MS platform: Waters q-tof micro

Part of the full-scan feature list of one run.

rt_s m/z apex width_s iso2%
208 722.569 2.4e3 3 -
209 762.599 1.9e3 4 -
209 926.601 1.7e3 2 -
209 714.584 1.5e3 3 -
209 766.540 4.3e3 3 -
210 767.529 1.8e3 2 -
210 762.559 2.2e3 3 -
210 722.536 1.4e3 2 -
210 734.546 1.5e3 2 -
211 537.356 1.5e3 3 -
211 807.585 1.4e3 1 -
211 855.564 1.5e3 3 -
211 793.557 3.5e3 2 -
211 772.549 2.8e3 3 28
211 690.506 1.8e3 3 -
212 818.501 2.3e3 2 -
212 762.530 2.1e3 1 -
212 739.535 1.4e3 1 -
212 738.534 1.8e3 2 -
212 516.429 1.6e3 2 -
212 702.563 1.6e3 1 -
212 516.424 1.6e3 2 -
212 765.514 3.8e3 3 -
212 778.535 2.5e3 7 -
212 760.534 1.4e3 3 -
212 803.543 2.6e3 4 -
213 718.465 1.9e3 3 -
213 834.510 2.0e3 4 -
213 736.550 1.7e3 2 -
213 856.594 2.1e3 2 -
213 765.547 1.7e3 2 -
213 736.491 1.4e3 3 -
213 702.576 3.0e3 1 -
214 768.479 3.7e3 3 28
214 734.579 1.6e3 3 -
214 868.528 6.7e3 3 33
214 794.495 3.4e3 3 20
214 839.543 2.7e3 1 -
214 793.548 2.5e3 3 -
214 920.537 2.3e3 3 -
215 742.540 1.1e4 5 -
215 716.526 6.7e3 5 -
215 834.523 1.9e3 12 -
215 742.478 9.1e3 3 -
215 838.540 4.6e3 3 -
215 809.517 3.7e3 3 -
215 776.522 9.0e3 5 -
215 734.566 1.9e3 3 -
215 744.542 1.5e3 3 -
216 881.513 5.3e3 2 -
216 743.478 4.1e3 3 -
216 769.566 1.9e3 3 -
216 714.543 1.6e3 4 -
216 739.515 7.9e3 3 21
216 810.519 2.2e3 3 -
216 677.542 2.0e3 1 -
216 907.602 1.4e3 1 -
216 650.513 8.5e3 3 -
216 764.512 3.1e3 3 -
216 722.513 1.8e3 2 -
216 766.542 1.4e3 2 -
217 804.621 1.5e3 1 -
217 878.567 6.0e3 3 -
217 768.553 5.8e3 3 -
217 906.591 2.4e3 4 -
217 829.546 1.7e3 1 -
217 930.604 2.7e3 5 -
217 881.521 2.5e3 2 -
217 854.568 2.5e3 1 -
217 793.557 2.1e3 2 -
217 928.590 4.8e3 4 -
217 778.590 1.6e3 1 -
218 923.505 2.1e3 4 -
218 777.513 1.5e3 1 -
218 741.523 1.4e3 1 -
218 911.566 6.3e3 4 -
218 339.290 4.0e3 4 -
218 857.509 2.6e3 5 -
218 581.308 2.6e3 3 -
219 880.586 8.7e3 3 -
219 837.543 2.2e3 2 -
219 838.608 1.6e3 3 -
219 730.815 1.1e4 2 -
219 676.537 3.4e3 2 -
219 730.976 3.3e3 1 -
219 385.347 1.1e4 3 -
219 818.513 6.2e3 5 -
219 730.786 2.3e3 2 -
220 788.591 3.6e3 4 -
220 762.544 3.5e3 3 -
220 738.546 1.4e3 4 -
220 738.515 2.2e3 4 -
220 769.500 9.7e3 9 -
220 523.472 3.4e3 2 -
220 735.567 2.3e3 5 -
220 929.519 1.5e3 2 -
220 686.515 2.5e3 3 -
220 750.510 2.1e3 3 -
220 794.567 1.9e3 2 -
220 789.605 1.7e3 3 -
